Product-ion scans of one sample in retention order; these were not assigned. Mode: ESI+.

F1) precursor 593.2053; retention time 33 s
209.041;38.4
192.015;100.0
122.009;14.4
88.022;32.2

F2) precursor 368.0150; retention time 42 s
368.014;11.4
340.018;20.3
322.009;100.0
255.977;13.0
237.028;81.2
219.018;95.2
201.007;11.2
195.977;52.1
177.967;53.2
161.012;19.4
159.956;13.8
143.002;19.0
98.975;23.5
88.021;26.6

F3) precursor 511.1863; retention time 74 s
511.185;37.1
493.173;9.8
293.080;100.0
275.070;83.0
249.090;2.9
244.066;1.5
236.058;1.8
231.081;13.0
218.049;3.0
206.049;2.7
164.039;5.3
160.028;12.5
142.018;20.2
124.007;5.2

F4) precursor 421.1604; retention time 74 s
421.161;100.0
393.005;8.1
377.169;2.8
341.148;10.8
341.106;2.2
323.781;1.9
314.085;10.3
301.116;2.9
296.074;6.3
259.105;9.9
248.002;1.9
241.094;8.5
239.116;7.1
214.083;3.2

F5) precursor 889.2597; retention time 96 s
487.112;13.2
459.082;11.5
441.108;13.0
383.065;100.0
307.047;4.8
295.034;36.0
277.023;40.6
239.023;4.8
237.029;17.2
219.018;33.7
217.003;3.5
193.002;17.0
174.992;5.4
107.049;24.5

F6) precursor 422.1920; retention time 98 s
109.055;11.2
108.053;37.2
107.049;100.0

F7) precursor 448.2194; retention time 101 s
259.118;14.6
182.059;6.1
107.049;100.0
84.939;6.0

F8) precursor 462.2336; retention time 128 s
462.230;100.0
380.287;5.9
179.048;7.0
163.059;7.8
145.050;10.3
133.050;10.4
127.039;9.0
105.070;6.6
97.029;12.6
85.029;11.5

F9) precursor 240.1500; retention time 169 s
240.151;100.0
148.089;31.1
91.054;79.0

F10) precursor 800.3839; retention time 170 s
800.383;49.8
683.340;100.0
599.673;2.9
587.284;3.8
499.303;17.4
481.298;9.5
444.317;3.0
400.896;2.8
351.140;24.1
184.811;2.5
139.076;2.6
111.081;9.0
86.886;2.6

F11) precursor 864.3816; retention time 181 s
864.382;21.4
804.362;8.0
743.353;1.8
685.357;100.0
683.340;9.3
587.281;1.6
351.142;15.8
111.080;1.1

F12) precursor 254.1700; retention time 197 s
254.167;100.0
226.143;1.8
162.105;25.7
91.054;54.7

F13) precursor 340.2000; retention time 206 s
340.204;100.0
248.141;20.9
214.179;13.7
212.165;2.0
136.147;1.5
129.937;1.9
126.888;1.5
125.015;31.3
106.119;1.6
91.054;57.7

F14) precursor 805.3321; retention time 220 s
759.328;90.0
745.314;60.3
717.318;67.2
699.308;37.0
441.195;10.8
415.177;8.4
385.116;9.8
367.107;9.6
341.091;23.3
237.028;89.3
219.018;100.0
215.060;24.2
213.043;17.5
98.975;24.0

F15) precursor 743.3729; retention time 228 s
725.385;25.0
699.406;11.8
683.341;100.0
681.396;11.8
587.278;3.4
379.173;12.6
351.142;23.5
337.165;5.7
114.916;2.2
111.081;2.8

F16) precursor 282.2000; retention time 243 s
282.198;100.0
251.148;1.1
243.055;1.2
190.136;22.0
91.054;46.3
89.030;1.2

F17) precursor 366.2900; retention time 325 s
366.292;100.0
330.316;29.8
274.230;14.4
240.269;6.2
238.253;17.6
136.112;0.9
97.101;0.6
91.054;53.3
84.081;0.6
83.086;0.9

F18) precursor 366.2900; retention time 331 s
366.292;100.0
330.316;4.0
274.230;23.4
240.269;7.6
238.253;5.2
125.015;1.2
97.101;0.9
92.026;4.3
91.054;75.8

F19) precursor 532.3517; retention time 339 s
532.355;15.8
508.311;4.7
487.299;26.7
431.234;37.1
421.838;4.0
375.172;100.0
319.111;27.0
263.046;15.1
213.004;4.5
133.064;7.0
120.089;23.3
119.086;75.4
85.083;4.2

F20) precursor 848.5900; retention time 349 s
701.920;1.9
659.454;11.1
521.347;26.0
446.180;1.9
306.886;2.0
293.211;100.0
277.215;2.2
275.200;7.8
119.085;1.8
109.101;11.2
107.086;2.0
99.081;2.9
95.086;2.6
81.070;3.6

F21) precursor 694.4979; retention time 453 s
663.452;26.4
607.391;51.5
592.445;2.7
551.329;42.1
495.266;100.0
447.920;2.7
439.204;48.0
383.140;27.8
379.696;2.4
327.079;11.3
182.831;1.9

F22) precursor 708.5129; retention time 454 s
663.455;38.7
607.391;52.0
596.471;4.6
551.329;47.9
495.266;100.0
439.204;53.5
383.141;31.8
327.078;12.6
134.982;4.4

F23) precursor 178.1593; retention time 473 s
178.159;100.0
172.953;5.3
159.970;3.5
154.942;1.4
149.985;8.9
149.120;0.9
135.105;0.9
131.974;16.7
119.049;5.2
115.979;1.6
91.054;1.3
90.948;1.4
89.964;1.4
88.022;3.8

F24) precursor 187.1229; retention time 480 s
187.122;100.0
181.950;2.0
163.965;3.5
163.940;4.2
135.970;1.6
134.962;7.1
128.950;1.4
123.946;2.0
118.967;10.1
117.959;7.3
116.952;11.2
112.999;1.5
88.022;13.5
83.086;1.8

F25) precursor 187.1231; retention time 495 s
187.123;100.0
181.951;4.4
163.940;10.0
146.961;3.7
135.970;2.3
134.962;3.7
128.950;2.9
123.945;8.5
118.967;12.3
117.959;3.6
116.951;9.6
105.934;2.8
88.022;27.8
83.085;3.1

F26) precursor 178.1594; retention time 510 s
178.159;100.0
172.953;10.4
159.969;2.0
154.942;3.8
150.007;1.1
149.984;1.3
149.120;1.7
136.931;1.0
131.974;6.0
119.049;3.5
113.964;2.0
91.054;2.0
90.948;1.1
88.022;2.3

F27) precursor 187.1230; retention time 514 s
187.123;100.0
181.951;5.7
176.906;2.5
163.941;11.7
134.963;3.9
128.950;2.9
123.945;5.1
118.967;7.2
117.960;3.9
116.952;3.3
105.935;10.5
90.948;4.6
88.022;47.7
83.086;6.0

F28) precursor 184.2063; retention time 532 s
184.206;100.0
142.962;6.4
140.078;5.7
131.974;5.7
114.967;11.5
113.964;24.1
112.929;4.5
102.970;5.2
101.950;12.9
90.948;6.0
84.960;5.4

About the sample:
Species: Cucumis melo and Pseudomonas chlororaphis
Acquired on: Q Exactive
Preparation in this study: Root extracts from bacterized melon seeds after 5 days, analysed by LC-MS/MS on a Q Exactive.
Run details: material: seed root; time: 5 days; setting: root position: inicio; treatment: Pseudomonas chlororaphis 1606
Study: Bacterized roots 3
